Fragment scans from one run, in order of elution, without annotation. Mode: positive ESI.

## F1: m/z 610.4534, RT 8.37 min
{"peakList": [[117.091, 100], [180.992, 95], [607.437, 78], [389.264, 59], [505.354, 59], [429.291, 58], [175.138, 54], [607.401, 53], [186.134, 53], [233.171, 47]]}

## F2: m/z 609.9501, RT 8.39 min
{"peakList": [[607.424, 100], [606.415, 94], [117.093, 78], [331.218, 77], [606.913, 72], [267.169, 60], [505.336, 57], [389.271, 55]]}

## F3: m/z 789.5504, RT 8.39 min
{"peakList": [[789.552, 100], [551.336, 4], [365.145, 3], [337.113, 3], [787.456, 3], [445.241, 2], [475.329, 2], [552.338, 2], [309.287, 2], [311.292, 1]]}

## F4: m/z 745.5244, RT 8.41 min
{"peakList": [[745.524, 100], [309.288, 3], [337.107, 2], [310.287, 1], [743.426, 1], [743.525, 1], [664.053, 1]]}

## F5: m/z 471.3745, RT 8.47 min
{"peakList": [[471.376, 100], [307.115, 10], [469.370, 9], [251.055, 8], [261.116, 6]]}

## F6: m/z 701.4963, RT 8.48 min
{"peakList": [[701.496, 100], [365.152, 7]]}

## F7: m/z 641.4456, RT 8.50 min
{"peakList": [[641.447, 100], [325.204, 18], [337.115, 16], [338.119, 6], [639.384, 5], [639.441, 4], [326.210, 3]]}

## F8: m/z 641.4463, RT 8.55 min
{"peakList": [[641.448, 100], [325.205, 4], [337.112, 4], [117.093, 2], [389.261, 1], [447.299, 1], [639.407, 1], [505.340, 1], [175.139, 1], [638.948, 1]]}

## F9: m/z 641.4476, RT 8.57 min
{"peakList": [[641.446, 100], [325.204, 4], [337.112, 3], [638.433, 2], [175.135, 1], [117.094, 1], [447.303, 1], [621.422, 1], [639.388, 1], [326.206, 1]]}

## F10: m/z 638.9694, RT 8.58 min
{"peakList": [[325.209, 100], [337.112, 83], [175.138, 33], [447.299, 31], [331.222, 30], [389.265, 30], [505.331, 24], [637.412, 24], [338.119, 23], [309.286, 21]]}

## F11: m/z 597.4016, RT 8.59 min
{"peakList": [[597.403, 100], [574.400, 7], [595.359, 4], [115.077, 4], [594.406, 4], [595.408, 3], [595.864, 3], [149.063, 3], [315.110, 3]]}

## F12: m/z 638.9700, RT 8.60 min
{"peakList": [[325.206, 100], [337.111, 97], [389.253, 30], [637.364, 27], [447.298, 24], [635.436, 23], [637.443, 23], [338.117, 19], [563.382, 17], [157.122, 15]]}

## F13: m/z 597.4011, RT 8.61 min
{"peakList": [[597.402, 100], [574.400, 8], [87.047, 5], [574.893, 4], [365.151, 4], [117.086, 4], [261.139, 3]]}

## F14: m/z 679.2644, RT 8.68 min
{"peakList": [[365.144, 100], [337.113, 47], [366.147, 21], [338.115, 10], [677.459, 6], [367.150, 4]]}

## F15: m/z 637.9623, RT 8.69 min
{"peakList": [[337.113, 100], [325.206, 79], [634.440, 37], [635.421, 35], [338.113, 27], [634.948, 27], [115.080, 26], [326.211, 21]]}

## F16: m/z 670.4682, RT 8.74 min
{"peakList": [[670.467, 100], [667.415, 3], [117.093, 2], [325.209, 2], [667.524, 2], [389.257, 2], [175.139, 1], [668.465, 1], [365.142, 1], [668.527, 1]]}

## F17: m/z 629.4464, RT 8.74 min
{"peakList": [[626.422, 100], [626.925, 69], [627.425, 25], [115.077, 17], [387.244, 9], [603.916, 7], [627.929, 7], [626.346, 6], [603.419, 5], [574.382, 4]]}

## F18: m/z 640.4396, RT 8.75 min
{"peakList": [[640.437, 100], [325.205, 30], [337.112, 27], [326.210, 8], [637.320, 8], [637.498, 5]]}

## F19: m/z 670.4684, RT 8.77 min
{"peakList": [[670.468, 100], [365.143, 2], [667.417, 2], [563.386, 1], [447.302, 1], [389.259, 1], [505.349, 1], [175.134, 1], [186.128, 1], [117.094, 1]]}

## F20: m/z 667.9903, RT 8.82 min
{"peakList": [[365.141, 100], [117.092, 97], [447.300, 97], [325.204, 70], [389.259, 60], [505.359, 58], [313.204, 55], [407.215, 54], [445.286, 51], [621.437, 51]]}

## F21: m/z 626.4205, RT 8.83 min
{"peakList": [[623.044, 100], [626.424, 54], [624.046, 26], [541.017, 9], [479.001, 6], [622.044, 4], [603.425, 3], [477.005, 3], [559.032, 3], [623.406, 3]]}

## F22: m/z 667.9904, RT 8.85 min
{"peakList": [[447.309, 100], [389.260, 83], [365.146, 81], [331.220, 54], [99.082, 53], [186.128, 53], [459.342, 48], [115.075, 48], [665.486, 48], [325.202, 47]]}

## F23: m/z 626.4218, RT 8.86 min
{"peakList": [[623.042, 100], [626.424, 29], [624.046, 28], [541.021, 7], [559.034, 5], [623.382, 4], [622.038, 4]]}

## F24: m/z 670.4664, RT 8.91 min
{"peakList": [[670.465, 100], [667.412, 5], [365.142, 4], [325.213, 3], [668.458, 3], [197.015, 3], [169.018, 3], [115.078, 2], [366.146, 2]]}

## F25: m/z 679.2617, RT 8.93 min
{"peakList": [[365.143, 100], [337.111, 44], [366.146, 23], [338.117, 9], [367.147, 3]]}

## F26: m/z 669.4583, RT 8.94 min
{"peakList": [[669.457, 100], [667.418, 14], [365.141, 11], [366.150, 4], [666.760, 4], [325.204, 4], [337.111, 4], [505.353, 3], [563.386, 3], [115.077, 3]]}

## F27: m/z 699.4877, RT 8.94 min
{"peakList": [[699.488, 100], [117.094, 2], [337.109, 2], [447.298, 2], [697.484, 2], [233.181, 2], [384.333, 1], [175.138, 1], [505.351, 1], [696.107, 1]]}

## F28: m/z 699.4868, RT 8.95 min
{"peakList": [[699.487, 100], [447.300, 2], [117.092, 2], [389.257, 2], [505.348, 2], [337.109, 1], [175.134, 1], [384.340, 1], [679.476, 1], [622.436, 1]]}

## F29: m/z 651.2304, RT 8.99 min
{"peakList": [[337.111, 100], [338.114, 20]]}

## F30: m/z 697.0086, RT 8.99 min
{"peakList": [[563.389, 100], [233.178, 91], [447.301, 91], [117.093, 88], [505.344, 79], [186.129, 73], [175.140, 65], [389.263, 61], [695.496, 59], [621.412, 57]]}

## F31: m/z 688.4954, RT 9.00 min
{"peakList": [[447.301, 100], [505.343, 83], [389.258, 83], [117.092, 81], [563.386, 77], [175.136, 57], [233.180, 50], [679.471, 49], [621.428, 46], [313.204, 33]]}

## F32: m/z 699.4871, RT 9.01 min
{"peakList": [[699.486, 100], [117.093, 2], [447.304, 2], [505.341, 1], [563.381, 1], [621.429, 1], [389.259, 1], [313.207, 1], [679.462, 1], [384.335, 1]]}

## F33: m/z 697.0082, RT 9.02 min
{"peakList": [[117.095, 100], [384.333, 84], [447.299, 82], [389.254, 59], [505.348, 47], [621.430, 39], [186.127, 38], [337.109, 37], [563.384, 36], [564.387, 33]]}

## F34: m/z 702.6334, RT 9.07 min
{"peakList": [[699.486, 100], [699.987, 68], [384.334, 50], [700.490, 38], [401.359, 24], [698.980, 22], [665.607, 16], [385.336, 12], [365.142, 11], [700.991, 11]]}

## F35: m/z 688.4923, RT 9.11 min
{"peakList": [[684.961, 100], [685.460, 70], [115.077, 68], [685.966, 24], [447.301, 24], [387.240, 23], [505.341, 23], [679.463, 21], [503.334, 18], [445.285, 17]]}

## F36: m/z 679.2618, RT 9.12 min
{"peakList": [[365.142, 100], [337.111, 45], [366.147, 19], [645.640, 15], [381.392, 13], [338.113, 8], [677.457, 8], [367.149, 4], [382.395, 4]]}

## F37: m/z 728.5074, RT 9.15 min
{"peakList": [[728.507, 100], [725.507, 6], [726.177, 4], [725.840, 3], [726.507, 3], [505.344, 2], [679.470, 2], [389.256, 2], [726.839, 2], [117.092, 1]]}

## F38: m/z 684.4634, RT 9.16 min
{"peakList": [[684.462, 100], [381.391, 11], [645.639, 11], [661.960, 6], [646.635, 4], [337.111, 4], [366.144, 4], [115.077, 4], [365.138, 3], [367.147, 3]]}

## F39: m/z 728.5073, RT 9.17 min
{"peakList": [[728.507, 100], [725.838, 3], [725.516, 2], [389.257, 2], [447.300, 2], [505.342, 2], [726.173, 2], [563.381, 1], [175.137, 1], [621.431, 1]]}

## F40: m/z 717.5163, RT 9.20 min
{"peakList": [[505.342, 100], [447.300, 94], [389.260, 91], [117.092, 77], [563.388, 68], [621.426, 62], [175.136, 57], [313.204, 43], [679.468, 43], [331.215, 37]]}

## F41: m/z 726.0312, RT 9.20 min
{"peakList": [[447.301, 100], [389.257, 76], [723.404, 66], [505.341, 64], [175.135, 53], [157.106, 46], [563.384, 45], [117.093, 43], [621.420, 40], [337.113, 39]]}

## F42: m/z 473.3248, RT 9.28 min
{"peakList": [[361.199, 100], [305.136, 50], [362.201, 31], [417.261, 21], [307.113, 9], [249.071, 8], [251.049, 8], [306.137, 6], [471.366, 4]]}

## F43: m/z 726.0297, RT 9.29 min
{"peakList": [[723.404, 100], [724.407, 36], [337.112, 28], [115.077, 27], [389.258, 26], [621.423, 24], [505.340, 22], [667.334, 21], [117.092, 20], [563.386, 19]]}

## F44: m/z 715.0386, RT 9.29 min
{"peakList": [[713.483, 100], [115.077, 23], [117.092, 17], [389.258, 16], [563.384, 14], [505.341, 14], [447.302, 14], [387.244, 12], [621.428, 12], [445.284, 12]]}

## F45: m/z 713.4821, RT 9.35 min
{"peakList": [[713.482, 100], [115.076, 4], [117.091, 4], [711.435, 3], [389.260, 3], [387.242, 3], [679.471, 3], [447.298, 3], [690.480, 3], [99.082, 3]]}

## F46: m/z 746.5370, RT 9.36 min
{"peakList": [[447.300, 100], [117.092, 95], [505.341, 85], [389.257, 65], [563.383, 64], [621.427, 55], [175.136, 55], [679.472, 54], [313.205, 38], [737.514, 37]]}

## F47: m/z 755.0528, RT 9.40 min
{"peakList": [[505.345, 100], [621.429, 98], [563.383, 97], [447.298, 85], [186.129, 77], [389.259, 72], [175.136, 68], [679.464, 63], [157.105, 58], [117.093, 58]]}

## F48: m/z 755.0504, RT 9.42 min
{"peakList": [[447.303, 100], [505.342, 86], [563.382, 81], [621.430, 72], [157.105, 58], [389.257, 58], [175.136, 51], [117.092, 46], [679.477, 46], [233.178, 42]]}

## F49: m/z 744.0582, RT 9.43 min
{"peakList": [[117.092, 100], [447.300, 97], [505.344, 95], [389.256, 89], [621.427, 75], [115.077, 70], [679.472, 66], [563.386, 66], [175.135, 64], [737.514, 53]]}

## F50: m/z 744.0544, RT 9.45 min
{"peakList": [[447.302, 100], [505.341, 77], [389.257, 75], [117.092, 73], [742.504, 69], [621.426, 63], [115.077, 62], [563.386, 61], [445.283, 55], [737.513, 51]]}

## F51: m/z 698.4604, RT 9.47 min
{"peakList": [[698.460, 100], [384.334, 9], [337.112, 8], [675.461, 6], [675.963, 6], [695.236, 5], [475.295, 4]]}

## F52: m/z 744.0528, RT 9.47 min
{"peakList": [[742.503, 100], [115.076, 30], [117.092, 25], [447.301, 24], [505.340, 22], [389.258, 21], [563.384, 19], [619.410, 16], [445.286, 15], [175.137, 14]]}

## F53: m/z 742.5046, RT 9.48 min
{"peakList": [[742.503, 100], [389.260, 18], [175.136, 14], [117.092, 14], [447.296, 13], [115.075, 12], [505.343, 11], [679.470, 11], [621.426, 10], [445.283, 10]]}

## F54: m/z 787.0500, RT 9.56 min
{"peakList": [[787.050, 100], [785.545, 6], [679.471, 2], [621.420, 2], [563.375, 2], [447.295, 2], [117.092, 1], [505.341, 1], [157.102, 1], [737.500, 1]]}

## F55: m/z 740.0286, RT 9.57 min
{"peakList": [[719.997, 100], [365.140, 82], [447.295, 81], [679.483, 76], [115.073, 74], [736.468, 69]]}

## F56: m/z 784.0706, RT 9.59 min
{"peakList": [[117.092, 100], [447.298, 85], [389.254, 72], [563.381, 68], [505.344, 64], [175.138, 52], [621.424, 50], [679.474, 48], [233.178, 35], [186.129, 32]]}

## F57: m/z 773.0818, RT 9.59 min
{"peakList": [[447.299, 100], [505.343, 89], [389.256, 89], [117.092, 79], [621.424, 72], [563.385, 66], [679.467, 64], [737.511, 61], [175.137, 60], [115.076, 54]]}

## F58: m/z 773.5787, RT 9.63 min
{"peakList": [[447.299, 100], [117.092, 92], [389.257, 87], [505.343, 83], [563.387, 80], [771.523, 66], [679.468, 62], [115.076, 59], [175.135, 56], [621.427, 56]]}

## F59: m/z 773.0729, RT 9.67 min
{"peakList": [[771.524, 100], [447.297, 28], [115.076, 19], [389.255, 18], [505.340, 18], [621.427, 17], [175.135, 15], [563.379, 15], [117.092, 14], [679.468, 13]]}

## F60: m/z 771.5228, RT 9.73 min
{"peakList": [[771.526, 100], [117.092, 16], [447.301, 9], [621.430, 7], [679.464, 6], [115.075, 6], [748.515, 5], [175.134, 5], [503.343, 5], [505.341, 5]]}

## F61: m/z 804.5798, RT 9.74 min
{"peakList": [[447.299, 100], [505.340, 87], [389.257, 81], [621.426, 79], [563.383, 78], [117.092, 70], [175.135, 63], [679.470, 57], [737.510, 43], [157.123, 42]]}

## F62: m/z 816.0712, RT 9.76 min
{"peakList": [[816.070, 100], [814.560, 11], [389.260, 3], [505.343, 2], [679.469, 2], [447.299, 2], [563.382, 1], [337.104, 1], [117.091, 1], [621.423, 1]]}

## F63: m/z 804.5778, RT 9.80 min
{"peakList": [[447.299, 100], [117.092, 93], [389.256, 84], [563.383, 79], [621.425, 73], [505.341, 71], [679.468, 68], [175.135, 60], [737.512, 48], [186.126, 47]]}

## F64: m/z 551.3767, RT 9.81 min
{"peakList": [[551.376, 100], [174.074, 12], [249.066, 11], [203.093, 10], [155.081, 10], [232.117, 10], [247.054, 9], [175.070, 9], [209.033, 6], [338.114, 5]]}

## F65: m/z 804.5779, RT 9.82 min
{"peakList": [[117.092, 100], [563.384, 97], [621.424, 95], [447.297, 91], [505.341, 90], [389.256, 90], [175.135, 70], [679.465, 65], [737.509, 63], [115.076, 58]]}

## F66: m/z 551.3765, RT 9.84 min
{"peakList": [[551.377, 100], [203.096, 10], [174.074, 8], [247.051, 8], [423.194, 7], [365.155, 7], [209.035, 6], [155.078, 6], [261.139, 4], [337.112, 4]]}

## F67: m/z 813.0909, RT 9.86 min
{"peakList": [[563.385, 100], [447.301, 88], [337.110, 83], [389.255, 77], [505.336, 74], [621.419, 68], [175.132, 45], [117.091, 44], [737.505, 43], [186.125, 43]]}

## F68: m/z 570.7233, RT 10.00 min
{"peakList": [[570.722, 100], [203.096, 4], [174.075, 4], [232.117, 3], [365.145, 2], [207.020, 2], [261.133, 2], [233.115, 2], [249.068, 2], [209.034, 2]]}

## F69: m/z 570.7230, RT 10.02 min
{"peakList": [[570.723, 100], [174.071, 6], [203.095, 5], [155.081, 4], [232.116, 4], [505.344, 3], [337.105, 3], [389.254, 3], [249.048, 3], [204.094, 2]]}

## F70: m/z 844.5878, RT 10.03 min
{"peakList": [[844.588, 100], [737.506, 2], [389.258, 2], [679.473, 2], [505.339, 2], [563.382, 2], [795.548, 2], [175.134, 2], [186.128, 2], [447.299, 2]]}

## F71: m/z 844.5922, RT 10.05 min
{"peakList": [[844.588, 100], [563.386, 2], [447.301, 2], [679.468, 2], [621.435, 2], [337.108, 2], [175.137, 1], [99.079, 1], [186.125, 1], [117.091, 1]]}

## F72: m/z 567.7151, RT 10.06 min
{"peakList": [[310.314, 100], [282.283, 83], [281.302, 69], [327.346, 59], [423.192, 48], [232.119, 40], [309.328, 40], [283.287, 37], [117.092, 37], [261.140, 33]]}

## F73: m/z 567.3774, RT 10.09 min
{"peakList": [[310.315, 100], [282.279, 88], [174.075, 67], [203.095, 64], [564.388, 52], [249.065, 46], [232.115, 45], [327.347, 36], [117.097, 32], [299.310, 32]]}

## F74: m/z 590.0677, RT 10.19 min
{"peakList": [[590.071, 100], [174.074, 4], [447.301, 4], [203.096, 3], [249.064, 2], [261.141, 2], [204.094, 2], [233.117, 2], [175.071, 2], [389.253, 2]]}

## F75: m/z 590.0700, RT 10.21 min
{"peakList": [[590.070, 100], [174.076, 3], [232.116, 3], [155.080, 2], [203.097, 2], [389.256, 2], [447.298, 2], [438.292, 2], [249.066, 2], [204.094, 2]]}

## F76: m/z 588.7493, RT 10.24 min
{"peakList": [[174.073, 100], [232.117, 100], [155.080, 68], [447.302, 64], [203.093, 52], [233.120, 52], [505.346, 43], [175.132, 33], [539.286, 30], [175.073, 29]]}

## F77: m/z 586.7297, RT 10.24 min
{"peakList": [[174.072, 100], [232.117, 90], [203.098, 84], [438.801, 74], [155.079, 61], [380.245, 61], [447.302, 59], [505.340, 56], [389.254, 53], [380.751, 53]]}

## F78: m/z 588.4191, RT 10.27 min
{"peakList": [[558.024, 100], [232.114, 73], [174.071, 67], [155.079, 63], [249.059, 49], [203.093, 47], [586.062, 46], [389.256, 45], [261.137, 44], [291.158, 30]]}

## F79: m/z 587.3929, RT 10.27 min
{"peakList": [[174.074, 100], [389.255, 97], [232.118, 86], [447.294, 80], [203.093, 79], [558.021, 77], [251.059, 72], [233.121, 54], [249.065, 54], [261.143, 52]]}

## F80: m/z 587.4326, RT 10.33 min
{"peakList": [[117.092, 100], [558.024, 68], [115.077, 57], [99.080, 41], [175.134, 39], [232.117, 37], [157.126, 35], [554.902, 30], [174.072, 28], [108.087, 27]]}

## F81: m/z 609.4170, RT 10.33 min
{"peakList": [[609.417, 100], [447.305, 5], [389.252, 4], [563.378, 4], [232.111, 3], [505.336, 3], [99.082, 3], [203.098, 3]]}

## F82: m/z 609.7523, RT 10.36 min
{"peakList": [[609.752, 100], [203.092, 2], [174.072, 2], [389.254, 2], [505.342, 2], [608.080, 2], [409.269, 2], [447.303, 2], [117.095, 2], [175.074, 2]]}

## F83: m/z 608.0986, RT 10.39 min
{"peakList": [[447.298, 100], [203.095, 89], [174.074, 74], [232.119, 72], [438.298, 60], [505.336, 59], [117.092, 56], [563.377, 46], [155.079, 45], [249.064, 38]]}

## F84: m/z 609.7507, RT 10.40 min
{"peakList": [[609.751, 100], [505.339, 2], [174.072, 2], [447.294, 2], [232.117, 1], [496.331, 1], [389.255, 1], [203.095, 1], [365.150, 1], [249.071, 1]]}

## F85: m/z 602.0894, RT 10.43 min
{"peakList": [[447.298, 100], [467.315, 82], [389.255, 79], [438.294, 77], [409.271, 75], [380.250, 73], [505.338, 63], [496.334, 48], [117.092, 46], [438.796, 41]]}

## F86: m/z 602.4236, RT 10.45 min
{"peakList": [[447.299, 100], [389.255, 89], [409.269, 84], [380.248, 66], [467.310, 61], [505.338, 57], [117.091, 56], [438.795, 51], [438.291, 49], [351.228, 45]]}

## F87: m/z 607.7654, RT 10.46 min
{"peakList": [[203.096, 100], [232.118, 78], [389.256, 73], [438.290, 67], [155.080, 64], [409.271, 59], [447.294, 57], [174.076, 57], [371.249, 54], [505.334, 47]]}

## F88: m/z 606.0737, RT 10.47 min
{"peakList": [[409.269, 100], [409.778, 100], [203.096, 95], [438.295, 94], [505.339, 92], [389.259, 89], [467.817, 83], [175.134, 82], [447.294, 81], [438.790, 76]]}

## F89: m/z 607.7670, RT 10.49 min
{"peakList": [[438.290, 100], [155.081, 99], [447.296, 77], [174.076, 75], [232.117, 74], [203.094, 65], [505.338, 62], [117.091, 51], [448.295, 47], [389.257, 45]]}

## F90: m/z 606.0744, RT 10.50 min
{"peakList": [[389.252, 100], [447.295, 98], [380.252, 82], [117.095, 73], [438.292, 69], [174.073, 62], [390.255, 60], [380.753, 58], [409.777, 58], [203.094, 58]]}

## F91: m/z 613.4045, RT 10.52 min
{"peakList": [[610.087, 100], [610.419, 56], [609.751, 27], [610.757, 18], [117.091, 9], [447.289, 7], [611.388, 7], [87.045, 5], [505.335, 5], [175.133, 4]]}

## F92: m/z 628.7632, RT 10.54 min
{"peakList": [[628.767, 100], [447.300, 4], [409.270, 4], [563.383, 4], [286.885, 3]]}

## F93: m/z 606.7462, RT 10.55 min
{"peakList": [[117.092, 100], [175.133, 67], [157.123, 66], [87.045, 62], [174.072, 56], [447.297, 55], [99.082, 54], [233.177, 54], [115.075, 39], [261.134, 36]]}

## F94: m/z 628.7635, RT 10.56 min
{"peakList": [[628.762, 100], [447.294, 3], [389.255, 3], [496.336, 3], [621.425, 3], [117.094, 2], [380.251, 2], [505.344, 2], [174.076, 2], [175.134, 2]]}

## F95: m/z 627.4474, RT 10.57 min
{"peakList": [[624.037, 100], [625.034, 18], [447.291, 17], [117.092, 15], [624.385, 14], [203.093, 13], [438.290, 12], [621.416, 11], [249.063, 9], [496.330, 9]]}

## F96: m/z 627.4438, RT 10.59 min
{"peakList": [[624.039, 100], [389.257, 34], [563.378, 26], [447.299, 21], [174.070, 19], [624.390, 18], [232.116, 16], [621.426, 16], [505.342, 16], [175.135, 14]]}

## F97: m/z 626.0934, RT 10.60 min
{"peakList": [[623.036, 100], [624.038, 21], [622.032, 10], [541.011, 10], [540.013, 4], [623.375, 3]]}

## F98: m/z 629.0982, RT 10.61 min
{"peakList": [[629.098, 100], [447.296, 2], [563.384, 2], [389.254, 2], [621.426, 2], [505.332, 2], [380.248, 2], [117.092, 2], [409.272, 1], [467.813, 1]]}

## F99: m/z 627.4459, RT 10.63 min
{"peakList": [[624.038, 100], [389.258, 39], [447.296, 37], [621.419, 36], [505.343, 35], [563.380, 35], [380.250, 30], [351.228, 29], [174.072, 29], [438.292, 27]]}

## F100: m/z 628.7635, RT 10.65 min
{"peakList": [[628.764, 100], [621.425, 2], [447.301, 2], [505.338, 2], [389.252, 2], [380.249, 2], [438.294, 2], [409.272, 2], [174.073, 2], [563.386, 2]]}

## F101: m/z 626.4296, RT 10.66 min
{"peakList": [[623.037, 100], [624.038, 29], [541.015, 11], [505.340, 8], [623.381, 7], [447.297, 7], [389.256, 6], [621.424, 6], [174.072, 5], [563.382, 5]]}

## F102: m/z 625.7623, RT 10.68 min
{"peakList": [[623.036, 100], [622.033, 90], [540.011, 16], [624.037, 14], [541.012, 8], [477.993, 6], [558.023, 6], [389.256, 5], [393.975, 5], [447.294, 5]]}

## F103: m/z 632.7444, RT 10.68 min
{"peakList": [[629.432, 100], [629.767, 52], [629.097, 48], [630.101, 14], [630.434, 6], [628.761, 3]]}

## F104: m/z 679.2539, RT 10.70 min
{"peakList": [[365.139, 100], [337.108, 38], [366.143, 20], [338.110, 10], [677.415, 8], [367.144, 5], [628.771, 4], [288.878, 4], [190.903, 3]]}

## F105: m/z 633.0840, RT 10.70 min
{"peakList": [[629.433, 100], [629.767, 99], [630.102, 42], [629.095, 14], [630.437, 12], [628.762, 5], [286.887, 5], [115.077, 5], [630.766, 4], [621.422, 4]]}

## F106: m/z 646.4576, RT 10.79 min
{"peakList": [[337.107, 100], [438.291, 27], [380.250, 22], [467.313, 22], [389.256, 21], [409.271, 20], [447.299, 20], [232.120, 18], [203.094, 17], [175.135, 16]]}

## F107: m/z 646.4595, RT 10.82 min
{"peakList": [[337.110, 100], [447.296, 68], [117.092, 51], [467.312, 51], [409.270, 45], [389.252, 38], [621.415, 37], [505.337, 35], [313.200, 34], [563.372, 31]]}

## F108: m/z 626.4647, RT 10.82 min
{"peakList": [[623.036, 100], [624.038, 28], [541.014, 11], [623.382, 6], [117.092, 5], [115.075, 4], [622.038, 3], [175.134, 3], [624.386, 3]]}

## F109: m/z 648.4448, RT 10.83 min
{"peakList": [[648.446, 100], [337.107, 12], [447.295, 4], [389.256, 3], [621.417, 3], [380.251, 2], [467.313, 2], [505.343, 2], [438.292, 2], [496.331, 2]]}

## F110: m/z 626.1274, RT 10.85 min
{"peakList": [[623.035, 100], [624.038, 22], [541.014, 8], [622.035, 7], [117.092, 5], [477.996, 4], [623.383, 4], [559.023, 3], [540.009, 3], [175.131, 3]]}

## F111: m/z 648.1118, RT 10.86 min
{"peakList": [[648.111, 100], [337.108, 10], [447.297, 4], [409.272, 3], [621.425, 3], [438.288, 3], [389.257, 2], [467.316, 2], [563.381, 2], [505.340, 2]]}

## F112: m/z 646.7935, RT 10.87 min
{"peakList": [[337.108, 100], [447.299, 90], [621.425, 84], [505.339, 82], [409.272, 74], [389.257, 71], [380.249, 68], [563.381, 67], [467.309, 54], [186.126, 48]]}

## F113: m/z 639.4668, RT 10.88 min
{"peakList": [[409.271, 100], [438.291, 90], [447.299, 83], [467.313, 75], [496.330, 67], [389.255, 64], [380.248, 63], [438.792, 59], [117.091, 51], [505.336, 47]]}

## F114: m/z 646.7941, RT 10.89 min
{"peakList": [[447.295, 100], [337.109, 91], [563.383, 90], [389.257, 87], [621.423, 83], [438.292, 83], [467.311, 81], [505.342, 71], [380.252, 68], [409.269, 64]]}

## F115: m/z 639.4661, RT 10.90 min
{"peakList": [[467.313, 100], [409.270, 99], [438.293, 91], [380.250, 80], [447.298, 77], [505.339, 69], [389.252, 57], [496.334, 56], [438.794, 44], [117.092, 43]]}

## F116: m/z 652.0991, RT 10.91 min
{"peakList": [[648.780, 100], [648.445, 82], [649.114, 58], [337.107, 19], [649.448, 18], [648.109, 7], [649.779, 7], [338.112, 4]]}

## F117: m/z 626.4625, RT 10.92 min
{"peakList": [[623.035, 100], [624.037, 27], [117.092, 12], [541.013, 9], [175.135, 7], [623.378, 6], [157.125, 6], [559.024, 5], [115.076, 5], [99.082, 4]]}

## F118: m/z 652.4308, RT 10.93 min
{"peakList": [[648.779, 100], [649.114, 98], [649.449, 58], [337.108, 51], [648.444, 17], [649.781, 11], [338.110, 10], [650.117, 6], [648.113, 3], [649.372, 3]]}

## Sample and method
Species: Homo sapiens
MS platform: maXis
Preparation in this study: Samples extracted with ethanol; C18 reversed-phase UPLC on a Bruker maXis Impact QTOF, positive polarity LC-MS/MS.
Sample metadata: method: C18 RP-UPLC maXis Impact positive mode; material: skin swab; clinical group: healthy late preterm infant
Tags: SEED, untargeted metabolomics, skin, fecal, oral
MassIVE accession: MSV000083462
